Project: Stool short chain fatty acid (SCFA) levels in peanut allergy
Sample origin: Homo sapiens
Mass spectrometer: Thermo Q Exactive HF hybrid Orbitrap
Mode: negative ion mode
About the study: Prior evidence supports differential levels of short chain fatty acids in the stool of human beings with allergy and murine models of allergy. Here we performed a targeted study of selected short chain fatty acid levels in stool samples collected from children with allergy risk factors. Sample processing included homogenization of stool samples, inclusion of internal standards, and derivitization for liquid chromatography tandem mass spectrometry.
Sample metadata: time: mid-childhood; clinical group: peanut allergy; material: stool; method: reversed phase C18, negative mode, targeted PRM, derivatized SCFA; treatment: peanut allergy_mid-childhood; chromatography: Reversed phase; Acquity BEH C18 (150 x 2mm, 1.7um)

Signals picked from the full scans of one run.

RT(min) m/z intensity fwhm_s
4.78 236.0030 1.1e4 3
4.78 157.9305 6.3e3 2
4.78 247.8859 6.3e3 3
4.78 287.7762 7.2e3 3
4.78 492.8064 6.2e3 5
4.79 181.8384 7.1e3 3
4.79 205.7874 6.7e3 3
4.79 323.9010 7.9e3 11
4.79 175.9412 7.9e3 4
4.79 214.8592 7.4e3 11
4.79 273.8849 6.3e3 7
4.79 175.9682 6.2e3 1
4.80 211.9181 7.0e3 9
4.80 200.9192 7.0e3 13
4.80 379.8399 6.4e3 4
4.80 262.8925 1.1e4 84
4.80 174.8283 8.7e3 3
4.80 273.0172 7.6e3 4
4.80 259.9099 6.8e3 2
4.80 156.9151 6.0e3 2
4.80 240.9029 9.0e3 39
4.80 301.9347 7.5e3 7
4.80 327.8598 7.0e3 9
4.81 353.8572 1.3e4 4
4.81 268.8688 7.8e3 8
4.81 326.9040 7.2e3 11
4.81 445.8322 6.4e3 8
4.81 217.0128 6.2e3 7
4.82 259.8974 1.1e4 71
4.82 307.9167 1.1e4 39
4.82 209.9293 8.0e3 17
4.82 351.9011 7.5e3 10
4.82 156.9245 7.1e3 1
4.82 283.9296 6.4e3 9
4.82 261.9200 6.4e3 3
4.82 268.0579 1.1e4 4
4.82 200.9978 8.5e3 16
4.82 219.0085 7.9e3 6
4.82 249.0194 7.8e3 10
4.82 221.0041 5.8e3 6
4.83 224.0676 2.3e4 4
4.83 214.0485 8.3e3 4
4.83 492.8062 8.0e3 2
4.83 230.9138 7.3e3 6
4.83 202.9971 6.3e3 8
4.83 208.8246 6.3e3 2
4.83 276.8798 6.2e3 2
4.84 229.9011 7.3e3 2
4.84 266.9242 7.0e3 2
4.84 340.8600 6.4e3 9
4.84 235.8520 1.0e4 2
4.84 237.8975 7.6e3 32
4.84 354.8358 7.4e3 2
4.84 248.9189 7.2e3 10
4.84 205.8919 6.7e3 12
4.84 154.8977 6.6e3 6
4.84 254.9900 6.6e3 5
4.85 309.9138 6.2e3 6
4.85 174.8282 7.1e3 1
4.85 196.8525 6.5e3 2
4.86 225.8461 6.7e3 13
4.86 168.9804 6.7e3 2
4.86 312.8337 6.6e3 3
4.86 211.9181 6.3e3 3
4.86 276.9225 6.1e3 5
4.86 315.8337 5.9e3 3
4.87 353.8571 1.3e4 5
4.87 191.9308 6.3e3 6
4.87 228.8976 6.3e3 6
4.87 273.0172 7.7e3 11
4.87 266.8511 7.1e3 2
4.87 255.9513 7.0e3 8
4.88 240.9109 1.0e4 4
4.88 291.0078 8.0e3 16
4.88 375.8629 7.3e3 16
4.88 287.0889 6.1e3 5
4.88 429.8603 8.1e3 44
4.88 236.8575 7.5e3 2
4.88 194.0567 6.9e3 3
4.88 198.8081 6.2e3 3
4.88 229.9011 6.0e3 4
4.88 174.8283 7.0e3 3
4.88 205.7868 6.7e3 3
4.88 324.8826 6.4e3 5
4.88 207.7835 6.3e3 9
4.89 249.0193 7.8e3 3
4.89 253.8270 7.8e3 17
4.89 209.9292 7.5e3 11
4.89 296.0892 6.1e3 3
4.89 219.0084 6.5e3 1
4.90 239.1229 1.3e4 35
4.90 353.8573 1.1e4 5
4.90 242.8873 6.8e3 8
4.90 257.0057 7.1e3 16
4.91 301.9347 6.9e3 10
4.91 259.9098 6.7e3 6
4.91 249.9640 5.8e3 4
4.91 222.9835 8.1e3 14
4.91 187.0066 6.4e3 5
4.91 298.9405 6.2e3 3
